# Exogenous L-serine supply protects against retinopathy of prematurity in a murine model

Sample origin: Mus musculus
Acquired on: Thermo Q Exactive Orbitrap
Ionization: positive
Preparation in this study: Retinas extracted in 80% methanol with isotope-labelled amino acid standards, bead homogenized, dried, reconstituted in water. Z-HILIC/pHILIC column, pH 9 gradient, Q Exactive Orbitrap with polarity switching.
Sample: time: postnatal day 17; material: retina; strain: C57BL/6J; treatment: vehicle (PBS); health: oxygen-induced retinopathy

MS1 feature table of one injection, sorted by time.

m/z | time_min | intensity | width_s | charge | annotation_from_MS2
171.1486 | 0.16 | 5.5e5 | 17 | - |
233.9140 | 0.18 | 8.6e5 | 14 | 1 |
114.0914 | 0.28 | 9.0e5 | 156 | - |
98.0715 | 0.89 | 1.8e6 | 5 | 1 |
101.0711 | 0.89 | 1.1e6 | 5 | - |
112.0870 | 0.89 | 6.1e5 | 5 | - |
140.0814 | 0.89 | 5.6e5 | 5 | - |
124.0868 | 0.89 | 4.7e5 | 159 | - |
110.0714 | 0.89 | 4.2e5 | 5 | - |
102.0664 | 0.89 | 4.1e5 | 5 | - |
97.0763 | 0.89 | 3.7e5 | 5 | - |
87.0557 | 0.89 | 3.7e5 | 5 | - |
117.0658 | 0.89 | 3.6e5 | 5 | - |
137.0818 | 0.89 | 3.4e5 | 5 | - |
122.0712 | 0.89 | 3.1e5 | 5 | - |
99.0556 | 0.89 | 3.0e5 | 5 | - |
113.0710 | 0.89 | 2.9e5 | 5 | - |
84.0561 | 0.89 | 2.6e5 | 5 | - |
128.0816 | 0.89 | 2.6e5 | 5 | - |
92.0373 | 2.11 | 3.4e5 | 159 | - |
98.0715 | 2.15 | 7.5e5 | 5 | - |
101.0711 | 2.15 | 5.4e5 | 5 | - |
73.0765 | 2.15 | 3.8e5 | 5 | - |
112.0870 | 2.15 | 2.8e5 | 5 | - |
144.9818 | 2.26 | 4.3e6 | 173 | 1 |
256.2625 | 2.26 | 3.6e5 | 149 | - |
122.0811 | 2.50 | 4.3e5 | 153 | - |
165.0209 | 2.64 | 5.4e5 | 151 | 1 |
168.0684 | 2.64 | 2.8e5 | 152 | - |
189.0571 | 2.66 | 4.1e5 | 160 | 1 |
880.5099 | 2.72 | 1.2e6 | 13 | 1 |
836.5426 | 2.72 | 3.0e5 | 12 | 1 |
908.5412 | 2.72 | 2.9e5 | 13 | 1 |
472.1125 | 2.74 | 6.6e5 | 10 | 1 |
471.1043 | 2.74 | 5.1e5 | 12 | - |
878.5673 | 2.76 | 3.2e6 | 12 | 1 | PC 44:12, C52H80NO8P [M+H]+
836.5205 | 2.76 | 9.6e5 | 12 | 1 |
854.5675 | 2.76 | 4.5e5 | 12 | 1 |
338.3408 | 2.76 | 3.3e5 | 15 | 1 |
806.5674 | 2.79 | 9.3e6 | 14 | 1 | PC 38:6, C46H80NO8P [M+H]+
284.1882 | 2.79 | 1.1e6 | 9 | 1 |
301.2148 | 2.79 | 1.0e6 | 9 | 1 |
584.3965 | 2.79 | 9.8e5 | 9 | 1 |
832.5833 | 2.79 | 9.4e5 | 15 | 1 |
184.0728 | 2.79 | 6.6e5 | 46 | 1 |
567.3700 | 2.79 | 5.6e5 | 9 | 1 |
778.5369 | 2.79 | 2.7e5 | 14 | 1 |
780.5532 | 2.79 | 2.7e5 | 12 | 1 |
834.5985 | 2.82 | 5.1e6 | 24 | 1 | PC 40:6, C48H84NO8P [M+H]+
782.5678 | 2.82 | 3.5e6 | 16 | 1 |
732.5525 | 2.82 | 2.8e6 | 17 | 1 |
758.5681 | 2.82 | 1.7e6 | 18 | 1 |
706.5368 | 2.82 | 1.5e6 | 28 | 1 | PC 30:0, C38H76NO8P [M+H]+
764.5211 | 2.82 | 6.5e5 | 16 | 1 |
308.0428 | 2.82 | 5.8e5 | 16 | 1 |
730.5378 | 2.82 | 3.3e5 | 14 | 1 |
760.5831 | 2.85 | 5.4e6 | 58 | - | PC 34:1, C42H82NO8P [M+H]+
810.5988 | 2.85 | 2.0e6 | 40 | 1 | PC 38:4, C46H84NO8P [M+H]+
452.3208 | 2.85 | 9.1e5 | 13 | 1 |
285.2204 | 2.85 | 6.1e5 | 15 | 1 |
183.1739 | 2.85 | 3.8e5 | 10 | 1 |
281.1409 | 2.88 | 4.9e5 | 10 | 1 |
284.2364 | 2.88 | 4.0e5 | 20 | 1 |
161.0957 | 2.88 | 3.1e5 | 17 | - |
393.2847 | 2.91 | 4.0e6 | 11 | 1 |
376.2582 | 2.91 | 3.2e6 | 11 | 1 |
387.0101 | 2.91 | 5.6e5 | 17 | - |
128.0527 | 2.91 | 4.1e5 | 9 | - |
98.0716 | 2.91 | 3.4e5 | 11 | - |
98.9844 | 2.91 | 2.8e5 | 11 | - |
149.0229 | 2.93 | 1.1e7 | 7 | 1 |
177.0541 | 2.93 | 3.7e6 | 7 | 1 |
223.0958 | 2.93 | 1.3e6 | 7 | 1 |
223.9490 | 2.93 | 9.6e5 | 10 | 1 |
342.9476 | 2.93 | 7.5e5 | 22 | - |
88.0219 | 2.93 | 5.4e5 | 8 | - |
223.0630 | 2.93 | 4.5e5 | 12 | 1 |
190.0493 | 2.93 | 4.4e5 | 7 | - |
387.1919 | 2.93 | 3.8e5 | 8 | - |
344.9455 | 2.93 | 3.5e5 | 18 | - |
263.9802 | 2.93 | 3.1e5 | 12 | - |
121.0283 | 2.93 | 2.9e5 | 7 | - |
302.9162 | 2.96 | 1.7e6 | 13 | - |
304.9147 | 2.96 | 7.5e5 | 13 | - |
158.1535 | 2.96 | 4.1e5 | 11 | - |
279.0922 | 3.00 | 2.1e6 | 10 | 1 |
228.1951 | 3.00 | 1.3e6 | 8 | 1 |
235.1797 | 3.00 | 2.6e5 | 10 | - |
238.1641 | 3.04 | 2.8e6 | 6 | 1 |
89.0389 | 3.04 | 7.0e5 | 6 | - |
786.5990 | 3.04 | 6.9e5 | 54 | 1 |
125.0402 | 3.04 | 2.9e5 | 8 | - |
238.0984 | 3.07 | 4.4e8 | 9 | 1 | Ketamine, C13H16ClNO [M+H]+
125.0150 | 3.07 | 3.5e7 | 9 | 1 | C7H6Cl+
207.0564 | 3.07 | 2.1e7 | 11 | 1 | C12H12ClO+
179.0616 | 3.07 | 9.2e6 | 9 | 1 | C11H12Cl+
220.0880 | 3.07 | 8.5e6 | 9 | 1 | C13H15ClN+
761.5866 | 3.07 | 2.5e6 | 54 | 1 |
166.0413 | 3.07 | 1.9e6 | 8 | 1 |
152.0257 | 3.07 | 1.4e6 | 9 | 1 |
163.0304 | 3.07 | 1.4e6 | 9 | 1 |
165.0097 | 3.07 | 1.1e6 | 7 | - |
189.0459 | 3.07 | 1.0e6 | 9 | - |
165.0460 | 3.07 | 6.6e5 | 9 | - |
128.0619 | 3.07 | 5.2e5 | 11 | - |
151.0304 | 3.07 | 5.1e5 | 9 | - |
792.5517 | 3.07 | 4.6e5 | 60 | - |
279.1252 | 3.07 | 3.8e5 | 9 | - |
129.0696 | 3.07 | 3.7e5 | 9 | - |
191.0429 | 3.07 | 3.7e5 | 9 | - |
167.0067 | 3.07 | 3.6e5 | 9 | - |
141.0097 | 3.07 | 3.6e5 | 11 | - |
153.0694 | 3.07 | 3.0e5 | 9 | - |
442.3359 | 3.07 | 2.6e5 | 8 | - |
98.9998 | 3.07 | 2.6e5 | 9 | - |
238.1666 | 3.10 | 2.2e6 | 8 | 1 |
238.0335 | 3.10 | 2.0e6 | 13 | 1 |
216.1953 | 3.10 | 3.8e5 | 10 | - |
384.2943 | 3.10 | 3.0e5 | 10 | - |
172.1149 | 3.12 | 6.7e6 | 10 | 1 | C9H18NS+
174.1306 | 3.12 | 3.1e6 | 10 | 1 |
254.0932 | 3.12 | 1.8e6 | 10 | 1 |
116.0528 | 3.12 | 1.1e6 | 10 | - |
341.0402 | 3.12 | 6.4e5 | 16 | - |
448.3410 | 3.12 | 5.7e5 | 15 | 1 |
343.0382 | 3.12 | 3.0e5 | 16 | - |
224.0830 | 3.15 | 1.8e7 | 8 | 1 | C12H15ClNO+
331.2038 | 3.15 | 4.5e6 | 8 | 1 |
734.5679 | 3.15 | 2.5e6 | 57 | 1 |
400.3410 | 3.15 | 9.4e5 | 14 | 1 |
309.2260 | 3.15 | 6.9e5 | 8 | - |
335.2108 | 3.15 | 4.7e5 | 8 | - |
130.1588 | 3.15 | 4.2e5 | 18 | - |
207.1585 | 3.15 | 3.4e5 | 10 | - |
426.3563 | 3.15 | 3.4e5 | 17 | 1 |
703.5730 | 3.15 | 3.3e5 | 38 | 1 |
98.0715 | 3.15 | 3.3e5 | 7 | - |
428.3721 | 3.15 | 3.0e5 | 19 | - |
277.0783 | 3.18 | 5.2e5 | 18 | 1 |
388.2252 | 3.18 | 4.1e5 | 8 | 1 |
171.1487 | 3.18 | 3.9e5 | 12 | - |
272.1305 | 3.21 | 1.6e6 | 8 | 1 |
139.1352 | 3.21 | 9.7e5 | 12 | 1 |
96.0811 | 3.21 | 5.1e5 | 12 | - |
317.1883 | 3.23 | 1.3e6 | 7 | 1 |
372.3097 | 3.23 | 1.3e6 | 11 | 1 |
524.3699 | 3.23 | 1.0e6 | 16 | 1 | LPC 18:0, C26H54NO7P [M+H]+
568.3386 | 3.23 | 5.8e5 | 14 | 1 |
526.2918 | 3.23 | 4.9e5 | 15 | 1 |
522.3544 | 3.23 | 3.9e5 | 14 | 1 |
482.3230 | 3.23 | 3.1e5 | 18 | 1 |
408.1678 | 3.23 | 2.9e5 | 12 | - |
251.1845 | 3.26 | 8.5e5 | 7 | 1 |
258.1150 | 3.26 | 4.1e5 | 11 | 1 |
496.3385 | 3.28 | 3.5e6 | 11 | 1 | LPC 16:0, C24H50NO7P [M+H]+
370.2941 | 3.28 | 5.2e5 | 9 | 1 |
183.1011 | 3.28 | 3.1e5 | 7 | - |
73.0653 | 3.32 | 6.9e5 | 5 | - |
221.1100 | 3.34 | 2.6e7 | 10 | 1 | C12H16N2S [M+H]+
344.2784 | 3.34 | 1.8e6 | 7 | 1 |
226.1794 | 3.37 | 4.6e6 | 6 | 1 | C13H24NO2+
244.1899 | 3.37 | 2.0e6 | 6 | 1 |
215.9778 | 3.37 | 1.4e6 | 10 | 1 |
193.1429 | 3.37 | 6.1e5 | 6 | - |
198.1846 | 3.37 | 3.2e5 | 4 | - |
533.3243 | 3.37 | 2.8e5 | 6 | 1 |
165.0209 | 3.39 | 6.4e5 | 75 | 1 |
189.0572 | 3.39 | 6.3e5 | 19 | 1 |
316.2471 | 3.39 | 4.9e5 | 6 | - |
212.1639 | 3.39 | 3.3e5 | 9 | 1 |
314.2314 | 3.39 | 2.9e5 | 6 | - |
98.0715 | 3.42 | 7.7e5 | 6 | - |
101.0712 | 3.42 | 4.7e5 | 6 | - |
73.0766 | 3.42 | 4.1e5 | 6 | - |
233.9141 | 3.44 | 3.9e6 | 8 | 1 |
324.8446 | 3.44 | 4.4e5 | 8 | - |
144.9818 | 3.47 | 1.1e7 | 21 | 1 |
237.9104 | 3.47 | 6.3e5 | 8 | 1 |
103.9554 | 3.47 | 3.7e5 | 17 | - |
322.8465 | 3.47 | 3.0e5 | 8 | - |
168.0684 | 3.49 | 4.7e5 | 162 | - |
240.0777 | 3.51 | 6.8e5 | 15 | 1 |
788.6141 | 3.55 | 1.9e6 | 33 | 1 | PC 36:1, C44H86NO8P [M+H]+
270.9409 | 3.57 | 1.2e6 | 13 | 1 |
396.9006 | 3.60 | 4.4e5 | 10 | 1 |
167.9931 | 3.62 | 5.2e6 | 12 | 1 | 2-Mercaptobenzothiazole, C7H5NS2 [M+H]+
136.0212 | 3.68 | 8.4e6 | 21 | 1 |
114.0914 | 3.75 | 1.1e6 | 84 | 1 |
298.0958 | 3.90 | 2.1e6 | 32 | 1 |
136.0614 | 3.90 | 3.9e5 | 36 | 1 |
98.0716 | 3.98 | 3.2e5 | 8 | - |
256.2625 | 4.14 | 3.2e5 | 92 | - |
320.0426 | 4.20 | 1.8e6 | 33 | 1 |
233.0160 | 4.20 | 9.2e5 | 33 | - |
235.0142 | 4.20 | 3.9e5 | 33 | - |
195.1221 | 4.26 | 3.1e5 | 25 | 1 |
128.0526 | 4.28 | 1.0e6 | 22 | - |
98.0716 | 4.33 | 5.0e5 | 5 | - |
100.0759 | 4.33 | 3.6e5 | 19 | 1 |
130.0683 | 4.37 | 5.0e5 | 24 | - |
